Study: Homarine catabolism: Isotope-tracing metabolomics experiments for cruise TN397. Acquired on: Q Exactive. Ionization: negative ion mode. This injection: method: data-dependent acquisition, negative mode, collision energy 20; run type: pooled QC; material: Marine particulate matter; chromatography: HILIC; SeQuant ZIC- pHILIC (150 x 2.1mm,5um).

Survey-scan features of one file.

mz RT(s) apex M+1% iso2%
89.013 112 1.7e5 - -
96.908 113 2.5e5 - -
61.017 113 5.1e5 - -
97.009 113 1.8e5 - -
107.043 114 6.3e5 - -
131.070 114 3.5e5 - -
122.035 114 3.4e5 - -
93.033 114 3.1e5 - -
161.083 114 1.4e5 - -
104.024 114 1.3e5 - -
157.086 114 1.6e5 - -
215.118 115 1.2e5 42 -
96.909 115 2.1e5 - -
143.070 115 1.3e5 - -
245.103 115 1.2e5 - -
61.017 116 4.4e5 - -
81.045 116 6.2e5 - -
173.118 116 1.7e5 - -
61.115 117 2.3e5 - -
61.017 118 6.6e5 - -
81.045 118 5.1e5 - -
96.910 119 1.3e5 - -
96.909 119 2.9e5 - -
249.970 120 1.6e5 - -
97.009 121 2.2e5 - -
115.039 121 1.7e5 - -
122.035 121 3.0e5 - -
199.061 121 1.2e5 - -
118.941 122 6.6e5 - -
61.002 123 1.1e5 - -
151.039 124 4.6e5 9 -
136.016 124 1.3e5 - -
61.017 127 3.7e5 - -
136.051 127 3.3e5 9 -
122.035 127 2.8e5 - -
97.010 127 1.1e5 - -
97.009 127 2.0e5 - -
96.909 127 2.8e5 - -
193.108 127 1.5e5 - -
61.115 129 2.1e5 - -
96.910 131 1.1e5 - -
96.908 131 2.8e5 - -
201.124 131 1.8e5 - -
208.612 131 1.1e5 - -
97.009 131 2.1e5 - -
93.018 131 1.9e5 - -
121.040 132 1.6e5 - -
150.001 132 2.7e5 - -
76.987 132 2.3e5 - -
283.119 132 1.1e5 - -
96.976 133 1.7e5 - -
93.018 133 3.5e5 - -
146.071 133 1.8e5 - -
210.049 133 1.1e5 - -
61.017 133 6.5e5 - -
92.021 133 6.0e5 - -
91.956 133 1.4e5 - -
265.130 134 6.0e5 - -
249.977 134 5.1e5 - -
93.033 134 4.2e5 8 -
208.110 134 3.4e5 - -
61.115 134 2.6e5 - -
159.102 134 1.3e5 - -
111.008 135 1.4e5 - -
100.984 135 1.1e5 - -
231.135 135 1.2e5 - -
81.045 136 7.0e5 - -
131.036 136 5.9e5 - -
133.051 136 5.6e5 - -
148.051 136 5.3e5 - -
134.035 136 5.2e5 - -
136.051 136 4.7e5 - -
118.040 136 4.3e5 - -
163.062 136 4.1e5 - -
122.035 136 3.7e5 - -
157.051 136 3.7e5 - -
108.056 136 3.4e5 - -
159.067 136 3.0e5 - -
135.067 136 2.9e5 - -
138.066 136 2.8e5 - -
177.078 136 2.3e5 - -
134.071 136 2.3e5 - -
186.078 136 2.3e5 - -
173.083 136 2.0e5 - -
162.067 136 2.0e5 - -
144.056 136 1.9e5 - -
187.061 136 1.9e5 - -
175.062 136 1.8e5 - -
149.046 136 1.8e5 - -
189.077 136 1.7e5 - -
161.046 136 1.6e5 - -
112.051 136 1.5e5 - -
104.024 136 1.5e5 - -
123.067 136 1.5e5 - -
200.094 136 1.5e5 - -
162.078 136 1.4e5 - -
198.078 136 1.3e5 - -
173.045 136 1.3e5 - -
112.040 136 1.3e5 - -
161.083 136 1.3e5 - -
